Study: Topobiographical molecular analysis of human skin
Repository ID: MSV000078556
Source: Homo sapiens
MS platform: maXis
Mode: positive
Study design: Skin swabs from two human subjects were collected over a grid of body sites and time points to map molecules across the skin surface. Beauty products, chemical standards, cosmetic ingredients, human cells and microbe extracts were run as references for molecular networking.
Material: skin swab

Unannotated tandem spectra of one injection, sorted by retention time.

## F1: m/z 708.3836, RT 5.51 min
1. 101.058 / 20
2. 111.043 / 43
3. 129.053 / 26
4. 201.112 / 41
5. 273.168 / 45
6. 365.135 / 100
7. 366.138 / 45
8. 401.214 / 34
9. 473.273 / 27
10. 601.318 / 40
11. 602.328 / 34
12. 673.377 / 50
13. 674.374 / 41
14. 691.390 / 40

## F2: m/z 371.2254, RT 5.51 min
1. 93.070 / 29
2. 125.097 / 56
3. 127.109 / 49
4. 143.104 / 30
5. 163.072 / 29
6. 171.101 / 65
7. 172.096 / 54
8. 189.110 / 100
9. 196.004 / 36
10. 227.123 / 46
11. 228.142 / 33
12. 229.188 / 30
13. 254.172 / 31
14. 325.211 / 30

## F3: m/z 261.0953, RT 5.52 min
1. 148.074 / 33
2. 155.109 / 35
3. 185.074 / 37
4. 191.103 / 40
5. 203.180 / 35
6. 209.092 / 35
7. 232.117 / 40
8. 243.224 / 42
9. 244.229 / 40
10. 259.279 / 100

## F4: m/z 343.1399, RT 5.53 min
1. 105.032 / 49
2. 106.034 / 10
3. 107.034 / 6
4. 113.093 / 7
5. 127.112 / 6
6. 163.073 / 100
7. 164.077 / 16
8. 189.042 / 6
9. 189.107 / 6
10. 245.191 / 6
11. 255.212 / 7
12. 291.194 / 22
13. 309.207 / 9
14. 326.262 / 6

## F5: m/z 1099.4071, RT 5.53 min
1. 131.080 / 52
2. 133.100 / 85
3. 197.094 / 58
4. 213.124 / 50
5. 245.131 / 53
6. 297.181 / 58
7. 393.240 / 63
8. 739.324 / 55
9. 859.370 / 78
10. 860.393 / 52
11. 980.424 / 62
12. 1094.494 / 52
13. 1095.503 / 100
14. 1097.477 / 77

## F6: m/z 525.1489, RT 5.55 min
1. 95.016 / 53
2. 97.067 / 55
3. 109.062 / 82
4. 149.092 / 80
5. 150.060 / 49
6. 159.118 / 84
7. 189.137 / 51
8. 200.100 / 49
9. 235.134 / 51
10. 365.144 / 61
11. 471.339 / 65
12. 507.287 / 69
13. 522.311 / 78
14. 523.282 / 100

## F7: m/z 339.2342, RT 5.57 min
1. 105.028 / 4
2. 163.073 / 4
3. 279.190 / 5
4. 337.103 / 100
5. 337.231 / 5

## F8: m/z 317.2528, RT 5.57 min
1. 105.032 / 25
2. 109.100 / 9
3. 125.094 / 10
4. 149.057 / 100
5. 150.060 / 22
6. 155.142 / 10
7. 169.119 / 8
8. 177.089 / 30
9. 179.139 / 9
10. 245.223 / 15
11. 253.251 / 15
12. 263.235 / 19
13. 281.244 / 9
14. 299.257 / 8

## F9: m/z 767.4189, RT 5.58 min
1. 91.054 / 52
2. 121.114 / 54
3. 130.097 / 61
4. 137.101 / 57
5. 152.076 / 52
6. 228.130 / 57
7. 265.186 / 52
8. 354.245 / 57
9. 411.758 / 57
10. 557.336 / 70
11. 633.051 / 65
12. 713.423 / 57
13. 765.418 / 100
14. 765.511 / 61

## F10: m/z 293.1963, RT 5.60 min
1. 95.042 / 27
2. 111.081 / 25
3. 141.091 / 32
4. 149.094 / 36
5. 151.109 / 100
6. 223.133 / 61
7. 247.205 / 34
8. 249.214 / 24
9. 254.175 / 24
10. 257.181 / 37
11. 275.200 / 48
12. 277.173 / 32
13. 277.215 / 47
14. 291.227 / 30

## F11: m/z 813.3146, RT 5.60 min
1. 105.068 / 58
2. 145.099 / 94
3. 149.067 / 54
4. 171.113 / 50
5. 173.134 / 77
6. 223.134 / 65
7. 253.092 / 56
8. 342.162 / 52
9. 573.261 / 71
10. 647.394 / 56
11. 733.362 / 60
12. 733.433 / 50
13. 760.843 / 50
14. 811.439 / 100

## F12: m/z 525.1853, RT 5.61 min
1. 105.069 / 52
2. 127.114 / 50
3. 157.064 / 52
4. 158.990 / 52
5. 163.083 / 52
6. 222.134 / 61
7. 291.196 / 72
8. 310.131 / 63
9. 317.233 / 50
10. 336.253 / 57
11. 337.103 / 54
12. 365.195 / 52
13. 466.248 / 100
14. 491.370 / 52

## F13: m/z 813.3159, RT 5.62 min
1. 123.083 / 76
2. 179.103 / 76
3. 201.165 / 73
4. 223.148 / 91
5. 227.125 / 76
6. 251.185 / 100
7. 289.188 / 85
8. 337.108 / 79
9. 367.200 / 85
10. 453.335 / 85
11. 467.081 / 73
12. 526.387 / 82
13. 586.330 / 76
14. 733.353 / 73

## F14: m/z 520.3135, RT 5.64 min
1. 104.104 / 68
2. 105.033 / 19
3. 117.088 / 55
4. 124.998 / 60
5. 163.073 / 38
6. 184.071 / 100
7. 185.083 / 21
8. 186.074 / 12
9. 221.116 / 19
10. 237.123 / 13
11. 252.139 / 13
12. 265.105 / 16
13. 502.327 / 49
14. 503.338 / 13

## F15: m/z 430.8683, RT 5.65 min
1. 98.982 / 100
2. 119.082 / 9
3. 145.073 / 10
4. 208.952 / 51
5. 210.949 / 34
6. 224.064 / 10
7. 225.134 / 9
8. 226.963 / 12
9. 309.274 / 9
10. 318.922 / 85
11. 320.915 / 72
12. 322.914 / 26
13. 372.799 / 10
14. 428.888 / 32

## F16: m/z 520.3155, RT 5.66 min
1. 98.983 / 35
2. 104.106 / 85
3. 105.032 / 15
4. 117.090 / 33
5. 118.091 / 16
6. 124.997 / 44
7. 134.073 / 16
8. 163.073 / 62
9. 166.059 / 16
10. 184.073 / 100
11. 258.108 / 25
12. 502.328 / 43
13. 517.315 / 19
14. 518.313 / 19

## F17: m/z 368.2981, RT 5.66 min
1. 106.086 / 33
2. 197.158 / 14
3. 209.112 / 12
4. 217.154 / 12
5. 228.049 / 16
6. 236.209 / 13
7. 250.103 / 15
8. 279.151 / 14
9. 282.262 / 13
10. 307.261 / 99
11. 321.236 / 23
12. 359.228 / 14
13. 366.139 / 100
14. 366.214 / 15

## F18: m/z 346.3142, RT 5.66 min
1. 105.034 / 12
2. 155.096 / 12
3. 163.074 / 45
4. 164.077 / 49
5. 175.018 / 12
6. 193.173 / 12
7. 212.165 / 12
8. 267.262 / 12
9. 281.311 / 15
10. 292.294 / 14
11. 310.306 / 67
12. 328.320 / 100
13. 329.317 / 33
14. 335.113 / 12

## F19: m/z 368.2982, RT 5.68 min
1. 101.061 / 5
2. 170.942 / 5
3. 189.159 / 5
4. 250.188 / 5
5. 289.138 / 5
6. 290.197 / 5
7. 307.264 / 18
8. 308.262 / 7
9. 349.238 / 7
10. 359.240 / 5
11. 365.059 / 6
12. 365.129 / 6
13. 366.137 / 100
14. 366.258 / 8

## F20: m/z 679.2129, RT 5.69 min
1. 152.071 / 5
2. 337.104 / 94
3. 338.105 / 6
4. 351.117 / 25
5. 365.137 / 100
6. 365.184 / 7
7. 366.139 / 36
8. 367.142 / 6
9. 407.241 / 5
10. 493.276 / 5
11. 505.726 / 5
12. 563.309 / 6
13. 644.423 / 6
14. 676.456 / 5

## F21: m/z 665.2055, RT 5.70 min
1. 93.071 / 16
2. 123.043 / 9
3. 153.083 / 10
4. 224.109 / 10
5. 225.131 / 10
6. 337.103 / 77
7. 351.118 / 100
8. 352.122 / 29
9. 353.075 / 10
10. 365.138 / 15
11. 366.129 / 13
12. 478.716 / 10
13. 514.175 / 10
14. 627.412 / 13

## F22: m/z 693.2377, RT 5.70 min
1. 119.085 / 8
2. 163.068 / 13
3. 193.162 / 9
4. 200.078 / 9
5. 201.111 / 9
6. 274.055 / 9
7. 337.094 / 9
8. 351.119 / 93
9. 352.121 / 19
10. 365.135 / 100
11. 366.137 / 22
12. 367.085 / 9
13. 367.144 / 11
14. 381.102 / 10

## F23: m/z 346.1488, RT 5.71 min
1. 91.053 / 13
2. 105.032 / 18
3. 106.032 / 8
4. 119.049 / 25
5. 149.059 / 50
6. 150.061 / 18
7. 163.074 / 100
8. 164.078 / 37
9. 209.115 / 6
10. 305.137 / 6
11. 311.241 / 6
12. 314.660 / 6
13. 326.104 / 6
14. 326.312 / 6

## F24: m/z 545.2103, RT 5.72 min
1. 95.084 / 11
2. 96.089 / 6
3. 105.031 / 5
4. 109.100 / 6
5. 177.089 / 5
6. 178.097 / 6
7. 272.221 / 100
8. 273.222 / 17
9. 274.225 / 7
10. 337.105 / 6
11. 391.708 / 4
12. 543.351 / 5

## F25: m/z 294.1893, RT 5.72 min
1. 112.035 / 100
2. 119.086 / 62
3. 125.089 / 64
4. 131.088 / 62
5. 135.113 / 54
6. 163.029 / 54
7. 181.048 / 59
8. 181.128 / 56
9. 187.103 / 54
10. 247.209 / 69
11. 249.179 / 59
12. 256.160 / 69
13. 277.213 / 95
14. 281.044 / 59

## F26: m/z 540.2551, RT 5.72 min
1. 95.084 / 10
2. 101.058 / 10
3. 105.032 / 13
4. 111.044 / 9
5. 129.053 / 13
6. 177.090 / 62
7. 178.089 / 12
8. 201.110 / 30
9. 272.220 / 100
10. 273.222 / 15
11. 377.194 / 39
12. 378.197 / 10
13. 401.216 / 11
14. 523.255 / 14

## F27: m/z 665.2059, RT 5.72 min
1. 167.101 / 10
2. 205.112 / 8
3. 223.130 / 8
4. 273.224 / 8
5. 316.131 / 8
6. 335.116 / 8
7. 337.101 / 32
8. 337.204 / 10
9. 338.106 / 26
10. 351.118 / 100
11. 365.129 / 22
12. 367.219 / 10
13. 663.333 / 8
14. 663.389 / 9

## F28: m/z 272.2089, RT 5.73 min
1. 90.053 / 71
2. 95.084 / 35
3. 109.100 / 27
4. 111.108 / 9
5. 113.129 / 15
6. 123.116 / 20
7. 158.960 / 14
8. 165.163 / 31
9. 183.173 / 100
10. 184.179 / 14
11. 185.184 / 10
12. 211.976 / 10
13. 254.208 / 18
14. 270.054 / 10

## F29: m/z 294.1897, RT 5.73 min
1. 112.035 / 100
2. 118.069 / 53
3. 125.096 / 53
4. 135.076 / 50
5. 135.115 / 50
6. 189.039 / 53
7. 197.113 / 53
8. 231.170 / 50
9. 241.132 / 53
10. 249.226 / 50
11. 251.125 / 55
12. 253.215 / 58
13. 277.216 / 92
14. 292.160 / 53

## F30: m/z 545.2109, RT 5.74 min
1. 177.089 / 5
2. 227.120 / 5
3. 262.109 / 5
4. 272.220 / 100
5. 273.224 / 23
6. 275.229 / 5
7. 337.102 / 15
8. 366.720 / 4
9. 376.690 / 4
10. 395.696 / 4
11. 451.521 / 4
12. 509.358 / 5
13. 543.330 / 6
14. 543.375 / 4

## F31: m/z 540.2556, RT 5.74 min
1. 111.042 / 15
2. 149.070 / 8
3. 177.090 / 23
4. 201.112 / 11
5. 238.960 / 9
6. 268.157 / 11
7. 272.219 / 100
8. 273.224 / 11
9. 294.199 / 20
10. 331.181 / 10
11. 377.192 / 18
12. 396.187 / 8
13. 498.495 / 10
14. 537.348 / 10

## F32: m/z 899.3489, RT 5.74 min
1. 105.067 / 60
2. 119.090 / 65
3. 159.118 / 65
4. 162.015 / 65
5. 167.082 / 88
6. 235.152 / 65
7. 277.198 / 79
8. 296.293 / 88
9. 458.250 / 84
10. 479.233 / 86
11. 518.293 / 63
12. 539.269 / 86
13. 599.285 / 88
14. 895.432 / 100

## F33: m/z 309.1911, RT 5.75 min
1. 105.030 / 4
2. 107.084 / 11
3. 123.044 / 8
4. 145.099 / 5
5. 177.086 / 5
6. 177.126 / 5
7. 193.120 / 100
8. 194.125 / 25
9. 263.200 / 4
10. 268.153 / 5
11. 275.202 / 8
12. 291.191 / 16
13. 293.164 / 4
14. 293.210 / 6

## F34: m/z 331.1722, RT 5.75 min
1. 105.032 / 42
2. 106.034 / 5
3. 109.101 / 4
4. 141.129 / 6
5. 149.058 / 100
6. 150.063 / 11
7. 163.072 / 4
8. 188.105 / 4
9. 223.148 / 4
10. 227.020 / 4
11. 249.163 / 5
12. 272.219 / 4
13. 310.193 / 5
14. 314.043 / 5

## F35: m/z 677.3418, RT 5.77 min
1. 105.034 / 5
2. 149.058 / 6
3. 149.092 / 10
4. 163.074 / 19
5. 164.074 / 7
6. 201.078 / 8
7. 315.117 / 9
8. 337.102 / 35
9. 338.104 / 5
10. 365.134 / 100
11. 366.138 / 29
12. 449.260 / 5
13. 461.205 / 5
14. 639.426 / 5

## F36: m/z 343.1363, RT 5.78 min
1. 93.072 / 6
2. 105.032 / 43
3. 105.053 / 5
4. 160.070 / 5
5. 163.074 / 100
6. 164.076 / 19
7. 215.018 / 5
8. 222.143 / 6
9. 240.225 / 5
10. 287.244 / 5
11. 296.293 / 14
12. 297.295 / 5
13. 302.254 / 5
14. 341.352 / 28

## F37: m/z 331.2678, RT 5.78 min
1. 95.124 / 5
2. 105.000 / 5
3. 105.032 / 18
4. 149.059 / 100
5. 150.059 / 20
6. 153.166 / 6
7. 154.048 / 5
8. 163.069 / 9
9. 185.042 / 6
10. 225.187 / 6
11. 229.041 / 6
12. 277.168 / 6
13. 277.260 / 5
14. 312.284 / 6

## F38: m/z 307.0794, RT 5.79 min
1. 105.032 / 17
2. 135.080 / 6
3. 151.111 / 6
4. 153.088 / 17
5. 163.074 / 75
6. 165.090 / 15
7. 171.102 / 14
8. 175.110 / 7
9. 177.126 / 6
10. 245.191 / 7
11. 263.198 / 26
12. 273.184 / 9
13. 291.194 / 100
14. 292.196 / 14

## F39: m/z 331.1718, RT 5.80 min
1. 105.033 / 43
2. 149.058 / 100
3. 150.061 / 18
4. 163.074 / 16
5. 178.088 / 6
6. 228.094 / 7
7. 277.214 / 8
8. 289.156 / 9
9. 293.242 / 6
10. 304.075 / 6
11. 305.026 / 6
12. 307.161 / 6
13. 312.049 / 6
14. 313.191 / 6

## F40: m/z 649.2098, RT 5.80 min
1. 337.105 / 26
2. 338.105 / 6
3. 365.134 / 100
4. 366.136 / 30
5. 367.148 / 5
6. 367.244 / 5
7. 387.076 / 4

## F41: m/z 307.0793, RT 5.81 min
1. 105.031 / 39
2. 108.017 / 6
3. 157.101 / 6
4. 163.073 / 100
5. 164.077 / 19
6. 165.093 / 11
7. 171.096 / 6
8. 238.104 / 7
9. 242.146 / 7
10. 245.188 / 7
11. 255.206 / 6
12. 263.197 / 14
13. 273.181 / 12
14. 291.191 / 44

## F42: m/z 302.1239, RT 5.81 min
1. 105.032 / 21
2. 106.037 / 5
3. 163.074 / 100
4. 164.077 / 11

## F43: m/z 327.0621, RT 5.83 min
1. 111.041 / 33
2. 145.101 / 54
3. 152.061 / 47
4. 192.993 / 37
5. 229.109 / 30
6. 235.080 / 31
7. 251.040 / 56
8. 279.151 / 30
9. 285.276 / 100
10. 286.280 / 86
11. 293.207 / 79
12. 296.160 / 30
13. 303.290 / 45
14. 309.203 / 48

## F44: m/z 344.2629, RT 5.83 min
1. 93.065 / 6
2. 105.032 / 33
3. 106.048 / 14
4. 119.025 / 5
5. 131.083 / 5
6. 147.115 / 5
7. 151.145 / 11
8. 152.066 / 6
9. 163.074 / 100
10. 164.076 / 10
11. 215.047 / 5
12. 251.043 / 5
13. 296.284 / 6
14. 327.074 / 15

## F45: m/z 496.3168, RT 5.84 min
1. 101.950 / 8
2. 104.105 / 52
3. 105.110 / 11
4. 124.997 / 22
5. 184.072 / 100
6. 185.073 / 7
7. 187.147 / 7
8. 259.184 / 7
9. 261.104 / 14
10. 346.175 / 8
11. 397.137 / 7
12. 461.282 / 9
13. 478.326 / 22
14. 479.328 / 11

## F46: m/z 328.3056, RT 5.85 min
1. 149.060 / 7
2. 239.235 / 5
3. 280.297 / 11
4. 285.277 / 7
5. 292.298 / 7
6. 310.309 / 100
7. 311.312 / 28

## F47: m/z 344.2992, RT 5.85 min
1. 105.032 / 32
2. 106.036 / 5
3. 147.113 / 4
4. 163.074 / 100
5. 164.075 / 16
6. 209.143 / 4
7. 251.160 / 4
8. 272.143 / 4
9. 283.262 / 20
10. 284.260 / 10
11. 311.185 / 5
12. 327.074 / 5

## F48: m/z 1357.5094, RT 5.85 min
1. 127.072 / 21
2. 360.197 / 19
3. 619.390 / 21
4. 997.441 / 22
5. 1117.483 / 31
6. 1177.510 / 38
7. 1178.513 / 30
8. 1237.514 / 53
9. 1239.523 / 20
10. 1297.540 / 100
11. 1298.552 / 35
12. 1299.582 / 37
13. 1353.630 / 43
14. 1354.625 / 22

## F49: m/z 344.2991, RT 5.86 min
1. 95.086 / 6
2. 105.032 / 50
3. 125.092 / 6
4. 131.083 / 7
5. 163.074 / 100
6. 164.075 / 24
7. 191.056 / 7
8. 211.048 / 6
9. 267.174 / 7
10. 283.265 / 18
11. 284.262 / 15
12. 285.064 / 6
13. 327.216 / 7
14. 341.357 / 7

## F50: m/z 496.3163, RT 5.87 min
1. 104.104 / 96
2. 105.066 / 34
3. 124.998 / 94
4. 169.090 / 36
5. 184.071 / 100
6. 208.985 / 39
7. 257.106 / 36
8. 261.112 / 63
9. 324.150 / 36
10. 332.189 / 37
11. 407.694 / 37
12. 443.283 / 36
13. 479.281 / 41
14. 480.326 / 37

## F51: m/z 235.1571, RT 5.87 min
1. 93.065 / 28
2. 97.101 / 29
3. 119.086 / 26
4. 133.085 / 33
5. 136.072 / 26
6. 160.053 / 24
7. 179.107 / 100
8. 180.109 / 26
9. 233.075 / 43

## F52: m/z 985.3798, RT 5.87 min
1. 105.069 / 100
2. 119.083 / 43
3. 131.085 / 60
4. 179.084 / 38
5. 183.111 / 48
6. 195.114 / 44
7. 205.095 / 43
8. 209.129 / 41
9. 235.144 / 64
10. 423.248 / 43
11. 582.343 / 46
12. 685.327 / 41
13. 745.352 / 47
14. 983.413 / 36

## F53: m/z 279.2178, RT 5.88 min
1. 95.082 / 100
2. 109.100 / 99
3. 123.117 / 56
4. 137.132 / 50
5. 149.022 / 48
6. 173.132 / 74
7. 177.129 / 58
8. 181.123 / 51
9. 187.146 / 48
10. 201.162 / 57
11. 209.152 / 44
12. 224.174 / 39
13. 243.204 / 53
14. 261.221 / 54

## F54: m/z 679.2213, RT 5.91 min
1. 105.035 / 4
2. 163.071 / 8
3. 317.175 / 5
4. 335.187 / 9
5. 337.103 / 100
6. 338.106 / 23
7. 365.133 / 100
8. 366.140 / 14
9. 367.140 / 6
10. 488.734 / 4
11. 677.338 / 6

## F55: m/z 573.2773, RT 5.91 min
1. 91.050 / 9
2. 109.097 / 17
3. 164.082 / 10
4. 215.955 / 9
5. 245.133 / 10
6. 313.271 / 100
7. 314.271 / 37
8. 365.136 / 33
9. 366.141 / 14
10. 393.241 / 16
11. 394.250 / 14
12. 401.282 / 15
13. 537.275 / 11
14. 555.295 / 23

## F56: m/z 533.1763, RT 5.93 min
1. 105.032 / 13
2. 163.074 / 12
3. 362.127 / 100
4. 363.128 / 13
5. 399.107 / 5
6. 503.136 / 31
7. 504.141 / 8

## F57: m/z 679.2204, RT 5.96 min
1. 337.102 / 100
2. 338.104 / 23
3. 339.112 / 5
4. 365.134 / 76
5. 366.137 / 16

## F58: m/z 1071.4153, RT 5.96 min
1. 145.101 / 53
2. 153.096 / 41
3. 167.085 / 49
4. 169.098 / 47
5. 223.152 / 53
6. 329.220 / 41
7. 389.244 / 100
8. 390.255 / 53
9. 591.301 / 42
10. 651.304 / 50
11. 831.354 / 47
12. 891.399 / 61
13. 1011.437 / 55
14. 1068.514 / 42

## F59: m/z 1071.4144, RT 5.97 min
1. 105.069 / 83
2. 145.060 / 80
3. 195.113 / 100
4. 209.135 / 91
5. 389.249 / 96
6. 532.288 / 67
7. 652.314 / 65
8. 711.328 / 72
9. 831.365 / 67
10. 892.408 / 61
11. 951.431 / 83
12. 1013.465 / 67
13. 1066.501 / 78
14. 1067.500 / 87

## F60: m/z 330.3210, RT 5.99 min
1. 105.031 / 17
2. 123.116 / 7
3. 149.058 / 100
4. 150.061 / 10
5. 253.210 / 4
6. 294.311 / 7
7. 312.323 / 92
8. 313.327 / 22

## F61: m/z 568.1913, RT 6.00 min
1. 105.031 / 21
2. 149.058 / 100
3. 150.061 / 9
4. 193.084 / 65
5. 194.089 / 8
6. 341.099 / 50
7. 342.103 / 12
8. 385.124 / 4

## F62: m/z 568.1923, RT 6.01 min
1. 105.033 / 20
2. 149.059 / 100
3. 150.061 / 7
4. 193.085 / 58
5. 194.087 / 5
6. 341.100 / 49
7. 342.103 / 8
8. 385.126 / 4

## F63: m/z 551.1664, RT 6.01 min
1. 105.032 / 37
2. 106.037 / 5
3. 149.058 / 100
4. 150.061 / 14
5. 193.084 / 42
6. 194.090 / 8
7. 341.098 / 10

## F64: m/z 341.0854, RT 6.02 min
1. 105.032 / 37
2. 107.086 / 8
3. 133.099 / 6
4. 149.057 / 10
5. 155.105 / 7
6. 163.073 / 100
7. 164.084 / 12
8. 235.995 / 6
9. 239.239 / 7
10. 256.265 / 6
11. 283.144 / 6
12. 283.271 / 7
13. 287.237 / 6
14. 309.203 / 5

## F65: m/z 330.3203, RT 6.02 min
1. 105.032 / 20
2. 135.085 / 7
3. 137.132 / 9
4. 141.089 / 6
5. 149.059 / 100
6. 150.062 / 9
7. 159.096 / 6
8. 231.235 / 8
9. 253.210 / 10
10. 282.312 / 10
11. 312.323 / 22
12. 313.177 / 9
13. 313.329 / 7
14. 314.332 / 9

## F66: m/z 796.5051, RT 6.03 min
1. 119.083 / 58
2. 173.093 / 64
3. 200.100 / 58
4. 201.123 / 60
5. 221.113 / 58
6. 232.168 / 56
7. 233.191 / 53
8. 249.119 / 60
9. 277.221 / 80
10. 337.201 / 58
11. 391.201 / 60
12. 779.512 / 100
13. 780.513 / 82
14. 781.019 / 69

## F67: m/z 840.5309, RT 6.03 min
1. 111.083 / 63
2. 121.068 / 71
3. 141.068 / 63
4. 221.157 / 61
5. 245.069 / 63
6. 295.077 / 89
7. 365.132 / 100
8. 408.184 / 66
9. 463.282 / 68
10. 475.004 / 87
11. 495.093 / 84
12. 513.118 / 76
13. 579.309 / 74
14. 611.312 / 66

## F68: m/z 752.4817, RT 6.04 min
1. 121.062 / 100
2. 195.120 / 48
3. 233.187 / 74
4. 254.108 / 50
5. 277.211 / 61
6. 306.131 / 48
7. 312.773 / 50
8. 325.179 / 50
9. 365.139 / 74
10. 454.755 / 59
11. 484.219 / 50
12. 514.251 / 52
13. 735.483 / 81
14. 737.473 / 72

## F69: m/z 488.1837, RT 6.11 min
1. 105.032 / 7
2. 163.075 / 7
3. 177.088 / 10
4. 203.021 / 5
5. 257.069 / 10
6. 275.078 / 14
7. 276.077 / 5
8. 281.104 / 6
9. 293.091 / 6
10. 317.131 / 100
11. 385.115 / 7
12. 457.170 / 21

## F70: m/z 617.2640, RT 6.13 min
1. 138.089 / 41
2. 159.116 / 42
3. 163.074 / 55
4. 179.092 / 31
5. 245.137 / 40
6. 283.161 / 29
7. 320.121 / 30
8. 362.127 / 38
9. 371.246 / 31
10. 438.354 / 100
11. 439.360 / 44
12. 447.235 / 28
13. 600.398 / 42
14. 601.409 / 32

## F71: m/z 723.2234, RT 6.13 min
1. 381.109 / 100
2. 382.110 / 32
3. 383.107 / 11

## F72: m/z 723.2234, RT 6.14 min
1. 381.108 / 100
2. 382.111 / 19
3. 383.110 / 11

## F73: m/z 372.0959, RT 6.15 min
1. 105.032 / 82
2. 106.034 / 9
3. 149.996 / 7
4. 163.073 / 100
5. 164.079 / 16
6. 217.099 / 7
7. 238.022 / 7
8. 309.097 / 16
9. 310.098 / 10
10. 333.193 / 8
11. 349.196 / 8
12. 354.334 / 7
13. 355.282 / 8
14. 370.111 / 35

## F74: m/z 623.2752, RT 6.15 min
1. 119.090 / 56
2. 147.079 / 53
3. 163.075 / 100
4. 188.921 / 58
5. 217.198 / 56
6. 249.188 / 63
7. 255.171 / 56
8. 298.278 / 56
9. 324.132 / 56
10. 361.239 / 58
11. 383.344 / 58
12. 566.228 / 58
13. 603.320 / 74
14. 619.354 / 86

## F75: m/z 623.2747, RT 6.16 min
1. 147.110 / 52
2. 205.121 / 71
3. 279.219 / 50
4. 283.160 / 56
5. 328.683 / 52
6. 337.099 / 52
7. 341.155 / 54
8. 365.132 / 100
9. 369.150 / 67
10. 383.216 / 50
11. 458.344 / 54
12. 471.297 / 50
13. 620.350 / 63
14. 621.367 / 67

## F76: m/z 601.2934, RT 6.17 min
1. 105.031 / 19
2. 129.064 / 8
3. 149.097 / 9
4. 151.048 / 9
5. 163.073 / 23
6. 233.078 / 7
7. 261.106 / 20
8. 264.086 / 8
9. 284.155 / 8
10. 365.134 / 100
11. 366.138 / 15
12. 424.315 / 7
13. 434.230 / 9
14. 565.391 / 8

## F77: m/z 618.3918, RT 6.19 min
1. 138.088 / 17
2. 163.072 / 14
3. 317.208 / 43
4. 318.211 / 14
5. 319.214 / 16
6. 321.104 / 13
7. 321.235 / 55
8. 322.240 / 23
9. 337.099 / 18
10. 438.357 / 100
11. 439.354 / 28
12. 456.361 / 17
13. 600.409 / 25
14. 601.410 / 17

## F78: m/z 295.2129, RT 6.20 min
1. 107.085 / 9
2. 125.095 / 7
3. 133.100 / 11
4. 137.129 / 7
5. 149.129 / 9
6. 151.110 / 30
7. 161.129 / 8
8. 173.131 / 7
9. 179.141 / 10
10. 231.210 / 9
11. 249.220 / 17
12. 259.205 / 14
13. 277.214 / 100
14. 278.216 / 26

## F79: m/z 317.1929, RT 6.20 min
1. 93.068 / 25
2. 95.086 / 13
3. 105.031 / 82
4. 109.101 / 15
5. 149.059 / 100
6. 150.060 / 33
7. 177.089 / 42
8. 178.091 / 21
9. 179.089 / 15
10. 193.157 / 21
11. 218.093 / 16
12. 245.227 / 20
13. 263.236 / 37
14. 265.101 / 15

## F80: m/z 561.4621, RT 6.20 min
1. 95.087 / 82
2. 109.095 / 40
3. 149.092 / 42
4. 163.072 / 42
5. 171.110 / 40
6. 190.065 / 42
7. 221.198 / 40
8. 229.215 / 42
9. 365.137 / 100
10. 406.382 / 42
11. 413.353 / 65
12. 512.373 / 42
13. 541.353 / 42
14. 545.979 / 46

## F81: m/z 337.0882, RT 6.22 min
1. 141.092 / 7
2. 142.130 / 7
3. 149.128 / 7
4. 180.145 / 7
5. 183.111 / 7
6. 237.188 / 7
7. 295.167 / 7
8. 303.226 / 7
9. 316.277 / 7
10. 317.729 / 10
11. 319.202 / 7
12. 333.204 / 7
13. 335.125 / 100
14. 335.175 / 12

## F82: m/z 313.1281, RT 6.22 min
1. 91.054 / 51
2. 92.054 / 9
3. 105.031 / 29
4. 121.030 / 17
5. 149.021 / 100
6. 149.057 / 72
7. 150.024 / 10
8. 150.062 / 14
9. 169.122 / 9
10. 177.089 / 15
11. 199.176 / 10
12. 263.234 / 18
13. 279.230 / 13
14. 311.258 / 13

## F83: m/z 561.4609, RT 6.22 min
1. 95.084 / 52
2. 123.080 / 50
3. 151.150 / 50
4. 201.128 / 63
5. 249.105 / 54
6. 249.191 / 54
7. 261.111 / 100
8. 265.105 / 50
9. 311.224 / 50
10. 365.139 / 88
11. 405.361 / 50
12. 415.231 / 52
13. 444.867 / 56
14. 542.370 / 54

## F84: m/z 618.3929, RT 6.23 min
1. 109.097 / 8
2. 138.090 / 18
3. 261.103 / 8
4. 321.238 / 35
5. 365.136 / 8
6. 408.346 / 9
7. 420.343 / 10
8. 438.354 / 100
9. 439.358 / 31
10. 440.366 / 11
11. 456.367 / 19
12. 457.370 / 10
13. 600.407 / 36
14. 601.410 / 14

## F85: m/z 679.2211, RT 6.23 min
1. 337.102 / 38
2. 338.107 / 5
3. 365.134 / 100
4. 366.136 / 36
5. 367.139 / 6

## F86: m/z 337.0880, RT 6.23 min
1. 128.060 / 16
2. 150.984 / 15
3. 167.001 / 15
4. 221.113 / 40
5. 251.094 / 16
6. 257.233 / 15
7. 258.958 / 15
8. 279.191 / 15
9. 285.078 / 15
10. 295.163 / 26
11. 297.078 / 17
12. 329.188 / 20
13. 335.124 / 100
14. 335.185 / 25

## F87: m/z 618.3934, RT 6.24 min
1. 138.088 / 31
2. 337.100 / 21
3. 338.103 / 7
4. 343.149 / 6
5. 377.200 / 6
6. 408.347 / 9
7. 438.356 / 100
8. 439.358 / 38
9. 440.361 / 8
10. 456.365 / 18
11. 457.371 / 14
12. 600.408 / 31
13. 601.417 / 12
14. 602.410 / 8

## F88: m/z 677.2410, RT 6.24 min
1. 105.032 / 5
2. 149.058 / 10
3. 163.075 / 14
4. 164.077 / 5
5. 337.102 / 51
6. 338.109 / 9
7. 343.155 / 5
8. 344.159 / 4
9. 365.133 / 100
10. 366.137 / 30

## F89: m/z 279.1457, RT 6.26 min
1. 93.032 / 4
2. 121.027 / 11
3. 149.022 / 100
4. 150.026 / 13
5. 221.226 / 5
6. 263.233 / 4

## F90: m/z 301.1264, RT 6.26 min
1. 105.033 / 58
2. 123.112 / 29
3. 163.065 / 27
4. 174.162 / 29
5. 177.087 / 39
6. 197.007 / 33
7. 202.116 / 30
8. 238.162 / 35
9. 239.133 / 44
10. 245.078 / 100
11. 249.038 / 31
12. 258.253 / 31
13. 285.275 / 44
14. 299.060 / 27

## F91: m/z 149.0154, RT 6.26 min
1. 94.034 / 18
2. 97.992 / 16
3. 105.031 / 100
4. 113.061 / 24
5. 121.028 / 48
6. 122.022 / 20
7. 137.057 / 20
